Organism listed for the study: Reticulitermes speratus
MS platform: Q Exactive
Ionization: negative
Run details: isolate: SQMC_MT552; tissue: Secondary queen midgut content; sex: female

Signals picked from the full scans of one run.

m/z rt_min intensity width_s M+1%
451.8420 8.77 1.5e4 14 -
504.8028 8.80 3.2e4 86 -
445.8319 8.80 2.3e4 122 -
420.8919 8.80 2.1e4 31 -
330.8857 8.80 2.0e4 41 -
452.8447 8.80 1.8e4 25 -
350.8673 8.80 1.7e4 40 -
500.7829 8.80 1.7e4 17 -
252.9163 8.80 1.7e4 38 -
345.8928 8.80 1.4e4 37 -
276.9952 8.83 1.8e4 110 -
313.8716 8.83 1.5e4 58 -
457.8345 8.86 2.3e4 34 -
334.9503 8.86 2.3e4 39 -
249.9833 8.86 1.9e4 32 -
520.8301 8.86 1.4e4 14 -
488.8781 8.90 2.5e4 90 -
359.8980 8.90 1.7e4 12 -
241.8920 8.90 1.4e4 40 -
380.8996 8.93 2.5e4 60 -
478.7766 8.93 2.2e4 47 -
379.8663 8.93 1.9e4 29 -
346.9245 8.93 1.8e4 26 -
297.1531 8.93 1.6e4 60 -
608.8100 8.93 1.5e4 17 -
511.8173 8.93 1.5e4 19 -
344.8518 8.93 1.4e4 30 -
254.9397 8.96 1.7e4 91 -
476.8306 8.96 1.6e4 48 -
376.8912 8.99 2.3e4 18 -
357.0611 8.99 2.2e4 86 -
389.9080 8.99 1.9e4 38 -
434.8940 8.99 1.6e4 56 -
265.8509 8.99 1.6e4 94 -
339.8578 8.99 1.6e4 44 -
321.8721 9.03 1.8e4 31 -
422.8211 9.03 1.6e4 32 -
237.9301 9.03 1.5e4 28 -
533.8065 9.06 3.4e4 140 -
421.8415 9.06 2.2e4 33 -
386.8946 9.06 1.8e4 12 -
475.8095 9.06 1.5e4 27 -
522.7763 9.13 2.4e4 12 -
230.9859 9.13 2.3e4 31 -
299.8822 9.16 2.6e4 38 -
340.9076 9.16 2.1e4 21 -
339.1996 9.16 1.6e4 21 -
354.0613 9.20 2.0e4 37 -
648.9137 9.23 3.0e4 68 -
392.8695 9.23 2.6e4 185 -
501.8587 9.23 2.4e4 66 -
232.8972 9.23 1.9e4 23 -
407.8476 9.23 1.6e4 17 -
315.0502 9.23 1.6e4 27 -
292.9580 9.23 1.4e4 71 -
277.8767 9.23 1.4e4 25 -
412.8819 9.25 2.6e4 24 -
384.8614 9.25 2.2e4 30 -
346.0556 9.25 1.7e4 10 -
459.8043 9.27 3.2e4 66 -
560.8099 9.27 2.5e4 15 -
290.0099 9.27 1.9e4 25 -
279.9060 9.27 1.5e4 32 -
402.9264 9.27 1.4e4 26 -
317.8801 9.31 2.1e4 109 -
421.8412 9.31 1.9e4 39 -
296.9476 9.31 1.6e4 85 -
339.8384 9.33 2.6e4 22 -
384.8866 9.33 2.1e4 56 -
358.9207 9.33 2.1e4 43 -
491.8243 9.33 1.7e4 11 -
457.7835 9.33 1.7e4 15 -
348.8915 9.33 1.6e4 62 -
324.9239 9.33 1.5e4 8 -
430.8508 9.36 2.7e4 19 -
386.8816 9.36 2.7e4 29 -
362.8645 9.36 2.7e4 62 -
573.7886 9.36 2.7e4 233 -
385.8448 9.36 2.6e4 19 -
452.7894 9.36 2.5e4 56 -
589.7616 9.36 2.4e4 54 -
464.8221 9.36 2.3e4 52 -
342.8358 9.36 2.3e4 44 -
462.8043 9.36 2.3e4 24 -
463.8164 9.36 2.2e4 37 -
348.8698 9.36 1.9e4 71 -
263.8661 9.36 1.7e4 31 -
240.9109 9.36 1.5e4 14 -
426.8336 9.40 3.5e4 60 -
413.2127 9.40 2.5e4 38 -
256.9368 9.40 2.1e4 76 -
344.8514 9.40 1.4e4 14 -
542.8213 9.44 2.2e4 39 -
417.2857 9.44 2.1e4 15 -
241.9462 9.44 1.9e4 32 -
570.7484 9.44 1.6e4 21 -
294.9541 9.44 1.5e4 47 -
591.7625 9.48 2.4e4 21 -
337.9524 9.48 1.8e4 83 -
468.8336 9.48 1.7e4 16 -
327.8874 9.48 1.5e4 48 -
459.3328 9.51 2.6e4 200 -
344.9789 9.51 1.9e4 52 -
412.8657 9.51 1.5e4 45 -
462.8792 9.54 2.3e4 44 -
279.8565 9.54 2.1e4 93 -
260.9833 9.54 1.6e4 47 -
361.8897 9.57 2.2e4 44 -
344.8772 9.57 1.8e4 35 -
313.9682 9.57 1.8e4 68 -
386.8945 9.57 1.7e4 22 -
283.9291 9.57 1.7e4 15 -
333.8943 9.57 1.6e4 23 -
264.8817 9.57 1.4e4 17 -
457.1194 9.61 2.7e4 19 -
439.8881 9.61 2.2e4 11 -
349.9449 9.61 1.4e4 40 -
380.9271 9.61 1.4e4 9 -
379.1373 9.63 3.1e4 83 -
237.0000 9.63 2.5e4 36 -
306.9453 9.63 2.0e4 58 -
414.9121 9.63 1.9e4 27 -
407.8265 9.63 1.8e4 29 -
337.9165 9.63 1.8e4 32 -
340.9072 9.63 1.5e4 7 -
485.7904 9.63 1.5e4 18 -
242.1760 9.63 1.4e4 32 -
337.8772 9.63 1.4e4 12 -
328.8288 9.66 3.0e4 17 -
464.8222 9.66 2.8e4 40 -
268.9724 9.66 2.8e4 35 -
529.8011 9.66 2.7e4 15 -
537.7477 9.66 2.6e4 12 -
524.7745 9.66 2.2e4 81 -
376.8909 9.66 1.9e4 42 -
634.7600 9.66 1.9e4 19 -
448.8502 9.66 1.8e4 13 -
478.8504 9.66 1.7e4 20 -
620.7643 9.66 1.7e4 13 -
478.7759 9.66 1.6e4 20 -
660.7103 9.69 2.3e4 16 -
289.9365 9.69 1.9e4 69 -
316.9475 9.69 1.7e4 21 -
324.9237 9.69 1.5e4 15 -
441.8351 9.73 2.0e4 14 -
342.8248 9.73 1.8e4 108 -
298.9642 9.73 1.8e4 59 -
248.8870 9.73 1.7e4 34 -
299.9605 9.73 1.6e4 22 -
264.8730 9.73 1.5e4 12 -
374.8463 9.77 1.7e4 12 -
379.8661 9.80 1.6e4 12 -
373.8478 9.83 2.2e4 33 -
338.8745 9.83 1.9e4 67 -
387.8932 9.83 1.8e4 26 -
418.8449 9.83 1.5e4 20 -
422.8208 9.86 1.9e4 92 -
525.7716 9.86 1.7e4 10 -
437.8474 9.86 1.6e4 25 -
391.8178 9.86 1.5e4 19 -
453.8577 9.90 2.8e4 23 -
297.1530 9.90 2.0e4 39 -
316.8746 9.92 1.8e4 65 -
298.2464 9.92 1.7e4 11 -
321.9050 9.94 2.6e4 17 -
476.7754 9.94 2.5e4 9 -
296.9976 9.94 2.0e4 50 -
231.8709 9.94 1.9e4 83 -
447.8646 9.94 1.9e4 18 -
535.8066 9.94 1.8e4 22 -
332.9215 9.94 1.6e4 21 -
439.8146 9.98 2.4e4 39 -
408.8432 9.98 2.2e4 113 -
396.8721 9.98 1.8e4 51 -
264.9350 9.98 1.6e4 83 -
520.7767 10.02 2.9e4 67 -
455.1420 10.02 2.9e4 21 -
521.8449 10.02 2.3e4 104 -
343.1240 10.02 1.4e4 33 -
473.1141 10.06 1.9e4 12 -
475.8495 10.09 2.6e4 21 -
346.0557 10.09 1.4e4 15 -
457.1193 10.12 2.6e4 93 -
312.8550 10.12 2.4e4 32 -
500.7835 10.12 2.1e4 53 -
333.8943 10.12 2.0e4 112 -
493.8212 10.12 2.0e4 39 -
494.8209 10.15 3.4e4 64 -
501.8581 10.15 2.5e4 51 -
492.8042 10.15 2.4e4 91 -
343.0538 10.15 2.0e4 22 -
442.1655 10.15 1.9e4 29 -
660.7090 10.15 1.8e4 24 -
257.9131 10.15 1.8e4 41 -
299.8822 10.15 1.6e4 32 -
384.8614 10.15 1.6e4 27 -
384.8859 10.15 1.5e4 38 -
296.9477 10.18 2.4e4 68 -
339.8383 10.18 2.2e4 23 -
298.9144 10.18 1.9e4 27 -
363.9041 10.18 1.7e4 20 -
480.7939 10.21 2.5e4 12 -
467.8180 10.21 2.5e4 17 -
478.7767 10.21 2.1e4 13 -
420.8215 10.21 1.6e4 13 -
296.9131 10.23 3.5e4 36 -
488.8778 10.23 2.0e4 17 -
348.9283 10.23 2.0e4 39 -
416.8784 10.23 1.9e4 17 -
376.8909 10.23 1.9e4 26 -
405.8494 10.23 1.4e4 40 -
330.8992 10.27 2.4e4 51 -
396.9094 10.27 1.9e4 12 -
408.8946 10.27 1.7e4 22 -
452.7892 10.31 2.3e4 45 -
348.8913 10.31 2.1e4 54 -
254.9396 10.31 1.8e4 14 -
315.0502 10.31 1.7e4 35 -
252.9162 10.31 1.4e4 16 -
321.9049 10.34 2.1e4 13 -
427.8570 10.34 2.0e4 15 -
337.9165 10.34 2.0e4 11 -
413.2124 10.34 1.9e4 62 -
508.8739 10.34 1.7e4 9 -
485.8393 10.34 1.6e4 20 -
242.1760 10.34 1.5e4 8 -
295.9156 10.37 1.7e4 37 -
568.7707 10.37 1.7e4 16 -
452.8453 10.37 1.7e4 11 -
283.9292 10.37 1.6e4 35 -
317.8476 10.40 1.8e4 26 -
256.9367 10.43 2.1e4 41 -
608.8097 10.43 2.0e4 17 -
221.8420 10.43 1.4e4 22 -
425.8632 10.46 3.1e4 19 -
379.8662 10.46 1.9e4 46 -
586.8179 10.49 2.9e4 107 -
362.8645 10.49 2.2e4 213 -
492.8553 10.49 2.0e4 18 -
391.8176 10.49 1.9e4 22 -
405.8485 10.49 1.7e4 11 -
417.8548 10.51 2.6e4 32 -
378.8447 10.51 2.5e4 35 -
517.8326 10.51 2.2e4 32 -
248.8870 10.51 2.0e4 103 -
539.8223 10.51 1.9e4 11 -
537.7475 10.51 1.8e4 12 -
539.7479 10.51 1.5e4 9 -
300.0050 10.51 1.5e4 35 -
535.8059 10.54 2.6e4 58 -
389.9082 10.58 1.6e4 11 -
788.9751 10.61 3.4e4 39 -
475.8490 10.61 2.2e4 26 -
298.9641 10.61 1.6e4 48 -
344.8523 10.61 1.5e4 14 -
470.8125 10.64 2.3e4 20 -
277.8767 10.64 2.0e4 95 -
375.8776 10.64 1.7e4 54 -
442.1653 10.64 1.6e4 28 -
491.8222 10.64 1.5e4 15 -
370.9315 10.64 1.5e4 10 -
471.1145 10.68 2.0e4 10 -
381.8587 10.68 2.0e4 83 -
255.9562 10.68 1.8e4 21 -
241.8920 10.68 1.4e4 12 -
363.8763 10.71 2.6e4 234 -
421.8412 10.71 2.2e4 41 -
387.8328 10.71 1.9e4 15 -
317.9653 10.71 1.7e4 12 -
439.8879 10.74 2.7e4 39 -
414.9121 10.74 2.2e4 39 -
298.2468 10.74 2.0e4 69 -
231.8710 10.74 2.0e4 68 -
339.8579 10.74 1.9e4 39 -
344.9790 10.74 1.5e4 17 -
550.7983 10.77 3.0e4 330 -
485.8399 10.77 2.9e4 21 -
456.7884 10.77 2.7e4 15 -
423.8358 10.77 2.7e4 50 -
476.8301 10.77 2.4e4 55 -
338.8742 10.77 1.9e4 33 -
560.8094 10.77 1.8e4 13 -
389.8754 10.77 1.5e4 15 -
356.8799 10.77 1.4e4 21 -
234.9124 10.79 3.5e4 158 -
391.8175 10.79 2.5e4 28 -
249.9835 10.79 2.0e4 13 -
538.8001 10.79 1.6e4 15 -
357.0611 10.79 1.5e4 47 -
306.9453 10.79 1.5e4 36 -
519.7779 10.79 1.4e4 9 -
469.7801 10.82 3.5e4 28 -
318.8920 10.82 3.2e4 17 -
464.8222 10.82 2.7e4 19 -
313.9682 10.82 2.3e4 136 -
237.0000 10.82 2.3e4 77 -
511.8179 10.82 1.9e4 42 -
354.9008 10.82 1.7e4 15 -
400.8352 10.82 1.6e4 19 -
337.9163 10.82 1.6e4 27 -
441.8353 10.82 1.6e4 35 -
384.8856 10.82 1.5e4 19 -
520.7772 10.86 2.3e4 38 -
440.8411 10.86 2.0e4 37 -
478.7772 10.86 1.7e4 11 -
446.8335 10.86 1.6e4 19 -
408.8943 10.86 1.5e4 8 -
416.3380 10.90 3.0e4 8 -
285.2073 10.90 2.8e4 13 -
660.7102 10.90 2.3e4 25 -
519.8305 10.90 1.8e4 19 -
348.8699 10.90 1.7e4 8 -
469.1378 10.90 1.6e4 21 -
384.8616 10.90 1.5e4 22 -
264.8728 10.90 1.4e4 16 -
262.8583 10.90 1.4e4 11 -
342.8247 10.93 1.8e4 42 -
412.8651 10.93 1.5e4 29 -
321.9046 10.96 1.5e4 25 -
500.7837 10.96 1.4e4 30 -
475.8491 11.00 2.5e4 32 -
307.8902 11.00 2.3e4 49 -
620.7646 11.00 2.0e4 11 -
330.8991 11.00 1.9e4 76 -
422.8383 11.00 1.4e4 19 -
280.9675 11.03 2.0e4 105 -
299.8823 11.03 1.8e4 29 -
237.9075 11.03 1.7e4 24 -
330.8855 11.03 1.6e4 32 -
350.8676 11.03 1.5e4 7 -
412.8523 11.03 1.5e4 35 -
243.8798 11.03 1.4e4 47 -
236.9294 11.06 2.4e4 23 -
410.8119 11.06 1.8e4 24 -
437.8478 11.06 1.6e4 26 -
473.8381 11.08 2.9e4 11 -
453.8575 11.08 2.8e4 36 -
348.9280 11.08 2.2e4 25 -
294.9540 11.08 1.7e4 44 -
457.8348 11.11 1.6e4 35 -
439.8144 11.14 2.0e4 21 -
501.8579 11.14 1.8e4 18 -
405.8639 11.14 1.4e4 7 -
321.9049 11.18 1.9e4 105 -
384.8866 11.18 1.6e4 12 -
374.8461 11.20 2.3e4 24 -
521.2132 11.20 2.0e4 36 -
299.9604 11.20 1.7e4 18 -
489.8270 11.20 1.6e4 21 -
363.9039 11.20 1.5e4 62 -
289.9369 11.20 1.5e4 15 -
253.9187 11.23 2.4e4 104 -
491.8234 11.23 2.0e4 31 -
493.8209 11.23 1.9e4 17 -
522.7758 11.23 1.8e4 39 -
337.9167 11.23 1.5e4 7 -
421.8409 11.27 2.8e4 9 -
426.8340 11.27 2.6e4 89 -
296.9973 11.27 2.2e4 22 -
346.9244 11.27 2.0e4 44 -
405.8494 11.27 2.0e4 43 -
248.9093 11.27 1.8e4 26 -
295.9158 11.27 1.4e4 45 -
425.8633 11.30 1.8e4 32 -
298.9142 11.30 1.7e4 63 -
412.8816 11.30 1.4e4 12 -
529.8021 11.34 1.6e4 12 -
376.8909 11.36 2.6e4 70 -
386.8815 11.36 2.3e4 98 -
327.8872 11.36 1.8e4 59 -
277.1445 11.36 1.7e4 40 -
315.0501 11.36 1.6e4 76 -
342.8244 11.38 1.7e4 18 -
351.8678 11.38 1.5e4 54 -
470.8135 11.41 2.3e4 66 -
589.7619 11.41 2.0e4 16 -
501.8582 11.41 1.9e4 42 -
279.8564 11.41 1.7e4 33 -
321.9206 11.41 1.5e4 27 -
524.7744 11.44 3.0e4 15 -
459.8372 11.44 2.8e4 119 -
379.1372 11.44 2.2e4 50 -
396.9093 11.44 1.9e4 37 -
422.8208 11.44 1.6e4 33 -
386.8947 11.47 2.7e4 15 -
552.7766 11.47 2.6e4 47 -
445.8316 11.47 2.3e4 40 -
226.9611 11.47 2.1e4 37 -
400.8344 11.47 2.0e4 27 -
292.9576 11.47 1.6e4 79 -
608.8093 11.47 1.5e4 21 -
724.9104 11.51 3.0e4 26 -
700.9085 11.51 2.7e4 44 -
373.8481 11.51 2.1e4 35 -
550.7787 11.51 1.8e4 14 -
348.8697 11.51 1.7e4 23 -
264.8821 11.51 1.7e4 22 -
519.7778 11.51 1.6e4 15 -
794.8945 11.53 2.4e4 33 -
430.8850 11.53 1.9e4 21 -
